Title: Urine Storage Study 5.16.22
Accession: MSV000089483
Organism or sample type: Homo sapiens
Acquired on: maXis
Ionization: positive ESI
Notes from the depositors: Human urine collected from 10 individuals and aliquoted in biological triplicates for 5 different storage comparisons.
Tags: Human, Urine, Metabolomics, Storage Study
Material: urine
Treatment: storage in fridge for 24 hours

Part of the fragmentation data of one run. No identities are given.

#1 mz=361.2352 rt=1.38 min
strong (>30%): 105.033
medium (5-30%): 180.066 361.235 185.072 106.037 109.028 181.074 165.053
weak (<5%): 123.114 93.070 85.030 111.081 183.067 167.068

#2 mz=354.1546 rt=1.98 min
strong (>30%): 151.038
medium (5-30%): 114.066 144.103 152.042 108.025 354.156 149.025
weak (<5%): 163.035

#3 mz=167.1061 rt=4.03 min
strong (>30%): 152.061 165.070
medium (5-30%): 153.065 128.061 115.054
weak (<5%): 81.070 123.118 141.071 164.059 84.959 126.044

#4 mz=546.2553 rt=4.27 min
strong (>30%): 197.080
medium (5-30%): 371.219 372.226 332.229 229.090
weak (<5%): 273.224 375.183 315.233 113.025

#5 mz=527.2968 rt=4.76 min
strong (>30%): 255.209 273.221
medium (5-30%): 256.213 215.178 199.146 274.222 159.115 141.016 257.225 61.039 431.228 161.131 171.117
weak (<5%): 173.132

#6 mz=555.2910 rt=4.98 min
strong (>30%): 319.226 273.221 255.211 301.216
medium (5-30%): 320.232 61.041 274.226 121.102 517.238 283.209 147.117 199.020
weak (<5%): 159.116 165.125

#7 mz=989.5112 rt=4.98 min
strong (>30%): 319.226
medium (5-30%): 320.229 273.220 301.215
weak (<5%): 255.209 337.235 274.227 321.234

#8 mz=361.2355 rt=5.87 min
strong (>30%): 361.234 359.241

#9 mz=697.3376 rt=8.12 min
strong (>30%): 581.243 637.306 659.288 582.246
medium (5-30%): 638.309 525.180 393.087 660.290 337.025 639.311 526.184 583.248
weak (<5%): 469.119 394.089

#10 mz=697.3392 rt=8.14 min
strong (>30%): 581.243 637.306 659.288
medium (5-30%): 638.311 582.245 525.181 393.087 660.292 337.022 526.188 639.313
weak (<5%): 583.248 394.090 469.116

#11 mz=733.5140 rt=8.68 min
strong (>30%): 184.073
medium (5-30%): 131.070
weak (<5%): 327.178 137.058 280.269 103.075 237.112 86.097 123.038

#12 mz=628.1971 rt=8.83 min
strong (>30%): 355.069 299.061 223.064 356.070 225.043 285.010
medium (5-30%): 371.102 357.064 359.029 281.052 300.063 164.917 266.998 222.876

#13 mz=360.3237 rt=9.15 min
strong (>30%): 360.325 123.041 358.264

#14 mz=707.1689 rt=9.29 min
strong (>30%): 707.168 184.074
medium (5-30%): 123.040 431.090
weak (<5%): 221.114 301.059 355.061 299.056 211.094 285.014 287.007 359.076 137.055 369.143

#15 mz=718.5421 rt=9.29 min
strong (>30%): 184.074
medium (5-30%): 577.520 578.525 123.039 131.069
weak (<5%): 97.101 237.111 715.552 657.576 179.101 193.099 329.161 365.193

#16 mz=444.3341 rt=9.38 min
strong (>30%): 444.340 121.065 133.085
medium (5-30%): 165.090 181.083 97.060 195.097

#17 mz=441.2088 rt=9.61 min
strong (>30%): 181.081 123.042 133.085 237.109 209.076 165.091 439.230 315.183 149.136 207.098
medium (5-30%): 195.109 293.124 233.196 267.118

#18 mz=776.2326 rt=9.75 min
strong (>30%): 355.069 299.061 359.030 223.063 356.071
medium (5-30%): 429.088 371.100 357.067 285.009 281.051 297.081 225.044 360.027 341.019

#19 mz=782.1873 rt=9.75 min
strong (>30%): 782.193
medium (5-30%): 184.071 237.110 356.071 123.042 357.068 358.065 299.063 209.078 362.025 465.208 285.010 291.116 208.001

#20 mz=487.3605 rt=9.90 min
strong (>30%): 487.359
medium (5-30%): 123.041 165.092 223.095 209.080 485.276 195.099
weak (<5%): 181.082 197.075 237.107

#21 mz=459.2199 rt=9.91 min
strong (>30%): 457.348
medium (5-30%): 137.056 123.042 181.082 123.078 197.077 457.235 237.106 179.105 211.097 269.135

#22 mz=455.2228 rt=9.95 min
strong (>30%): 123.041 137.056 209.078 453.236 181.084 237.109 195.091 165.053 251.090 267.131 183.062 163.070 179.068
medium (5-30%): 89.059

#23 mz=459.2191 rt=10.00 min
strong (>30%): 457.347
medium (5-30%): 123.043 193.086 255.121 223.094 183.063 181.084 251.128 237.112 195.101 457.231
weak (<5%): 269.134

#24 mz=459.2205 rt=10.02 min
strong (>30%): 457.349
medium (5-30%): 123.041 237.105 193.079 197.076 211.097 457.274
weak (<5%): 179.069 210.083 329.163 123.077 269.130 165.054

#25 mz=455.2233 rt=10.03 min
strong (>30%): 209.076 123.040 237.109 453.208 235.130 137.058 193.084 453.354 221.115 267.152 251.124

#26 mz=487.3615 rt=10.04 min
strong (>30%): 487.361
medium (5-30%): 123.041 197.077 485.398 121.064 255.120 165.087 233.193 485.298 193.086

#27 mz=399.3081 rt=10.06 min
strong (>30%): 399.309
medium (5-30%): 121.064 165.090 271.153 89.059 133.084 207.097 123.041 209.083 233.186
weak (<5%): 223.096 197.077 97.100

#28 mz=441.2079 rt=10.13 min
strong (>30%): 121.063 123.041 209.079 181.081 315.180 197.082 179.102 439.232 237.110 311.145 438.202
medium (5-30%): 251.124 193.079 101.059

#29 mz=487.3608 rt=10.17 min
strong (>30%): 487.361
medium (5-30%): 181.081 197.073
weak (<5%): 485.341 277.214 485.243 211.092 485.387 123.041

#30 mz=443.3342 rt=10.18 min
strong (>30%): 443.335
medium (5-30%): 121.063 197.078 123.043 165.090 138.065 311.144 181.084
weak (<5%): 295.148 237.108 255.119 441.265 223.091 137.095

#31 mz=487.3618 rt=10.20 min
strong (>30%): 487.360
medium (5-30%): 209.078 197.077 121.064 485.353 179.103
weak (<5%): 221.119 123.042 485.255 153.053 237.112

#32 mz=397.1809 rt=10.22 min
strong (>30%): 121.063 165.090 267.122 209.076 123.043 133.084
medium (5-30%): 177.111 271.153 397.177 340.364 195.099 193.081 167.101

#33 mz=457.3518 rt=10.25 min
strong (>30%): 457.351
medium (5-30%): 123.040 137.057 183.063 197.077 209.078 181.085 239.089 455.230
weak (<5%): 109.096 455.340

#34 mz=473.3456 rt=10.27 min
strong (>30%): 473.344
medium (5-30%): 197.079 347.182 177.092 155.105

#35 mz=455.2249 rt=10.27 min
strong (>30%): 123.041 209.078 223.092 137.057 221.116 249.112 310.133 193.080 237.112 124.045 453.243 133.088 235.128

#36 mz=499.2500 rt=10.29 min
strong (>30%): 137.057 181.082 123.039 295.153 133.088 207.096 267.123 238.112 255.123 499.245 179.105 251.128 496.585 193.082

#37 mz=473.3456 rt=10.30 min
strong (>30%): 473.346
medium (5-30%): 123.041 181.084 255.116 471.326
weak (<5%): 197.081 123.079 209.077 137.054 271.125

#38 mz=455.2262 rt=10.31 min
strong (>30%): 123.039 307.153 123.080 223.095 237.112 453.359 251.124 209.077 137.059 163.070 323.182 181.089 453.281 138.098

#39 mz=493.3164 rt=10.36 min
strong (>30%): 493.314
medium (5-30%): 491.258 491.299 251.124 249.109 123.046 491.215 137.092 179.069 133.091 318.788 155.063 293.144 163.072

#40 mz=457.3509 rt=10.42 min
strong (>30%): 457.350
medium (5-30%): 123.040 209.082 255.124 329.158 197.078
weak (<5%): 137.055 181.083 123.079

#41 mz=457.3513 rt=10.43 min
strong (>30%): 457.350
medium (5-30%): 251.089 179.067 123.039 255.117 251.128 455.230 183.066
weak (<5%): 165.053 267.118 223.098 163.073 237.110

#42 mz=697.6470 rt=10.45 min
strong (>30%): 697.650
medium (5-30%): 355.073 123.042 255.122 123.117 379.172 124.046 209.077
weak (<5%): 383.212 285.011 123.076 353.162

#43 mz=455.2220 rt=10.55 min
strong (>30%): 209.075 181.082 195.096 114.066 123.041 197.113 277.138 223.093 133.083
medium (5-30%): 193.083

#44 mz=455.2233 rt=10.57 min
strong (>30%): 123.041 209.079 267.122 197.077 179.104 137.058 179.068 251.127
medium (5-30%): 325.160 193.084

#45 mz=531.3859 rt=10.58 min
strong (>30%): 531.387
medium (5-30%): 311.145 181.082 197.082 125.021 179.108 529.460 529.369 123.039
weak (<5%): 237.109

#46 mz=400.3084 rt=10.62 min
strong (>30%): 121.064 400.311 271.155 183.065 165.089 147.080 209.115
medium (5-30%): 93.072 197.077 135.117 181.083 137.098 233.191 166.095

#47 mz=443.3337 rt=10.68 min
strong (>30%): 443.335
medium (5-30%): 123.041 121.063 315.177
weak (<5%): 237.110 133.086 165.090 209.079 197.076 255.122 199.077 233.192 137.056 209.119

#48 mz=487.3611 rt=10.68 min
strong (>30%): 487.358
medium (5-30%): 181.085 165.092
weak (<5%): 255.119 123.042 197.073

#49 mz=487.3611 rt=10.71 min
strong (>30%): 487.359
medium (5-30%): 123.043
weak (<5%): 209.079 165.089 255.122 89.058

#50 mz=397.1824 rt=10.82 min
strong (>30%): 123.041 121.063 237.110 271.152 395.202 89.060 165.089 114.091 133.084 193.083 137.056 179.069 207.102

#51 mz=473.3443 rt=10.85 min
strong (>30%): 473.345
medium (5-30%): 123.041 471.321 193.084 137.058 197.079 193.122 251.124
weak (<5%): 165.050 255.124

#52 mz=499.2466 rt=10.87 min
strong (>30%): 181.083 123.041 497.248 193.084 197.080 209.078 195.098 179.107 293.139 255.120 267.119 295.151 133.086 497.330

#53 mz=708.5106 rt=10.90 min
strong (>30%): 551.327 607.390 663.456 495.265 608.394 664.457 552.331
medium (5-30%): 708.510 496.270 439.201 665.455 609.395 553.335
weak (<5%): 497.272

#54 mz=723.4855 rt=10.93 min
strong (>30%): 685.435 551.329 607.390 495.264 686.440
medium (5-30%): 663.453 552.330 608.394 664.457 496.269 439.202
weak (<5%): 609.397 687.441 553.335

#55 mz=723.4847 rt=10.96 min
strong (>30%): 685.435 607.388 551.326 686.441 495.265
medium (5-30%): 663.454 552.331 608.396 496.265 664.459 439.200 609.394
weak (<5%): 721.506 123.041

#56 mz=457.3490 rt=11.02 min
strong (>30%): 457.349
medium (5-30%): 123.041 209.078 455.324 455.240 181.080 235.132 195.069 197.076 195.098 237.113 137.060
weak (<5%): 267.122

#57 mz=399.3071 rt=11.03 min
strong (>30%): 399.308
medium (5-30%): 121.062 165.090 271.156 209.080
weak (<5%): 223.097 181.085 227.127 193.090

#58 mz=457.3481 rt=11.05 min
strong (>30%): 457.347
medium (5-30%): 137.056 123.041 221.116 183.061 197.080 237.114 239.096 295.149 193.083
weak (<5%): 293.162 253.096

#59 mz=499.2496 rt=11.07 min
strong (>30%): 123.041 181.082 197.081 223.098 497.269 183.062 195.098 163.071 193.082 237.107 239.092 205.080 255.119 309.165

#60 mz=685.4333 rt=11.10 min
strong (>30%): 685.433
medium (5-30%): 683.626 123.039 237.107 197.079 209.078 221.118 309.168 251.121 181.089 253.108 353.152 387.197 239.087
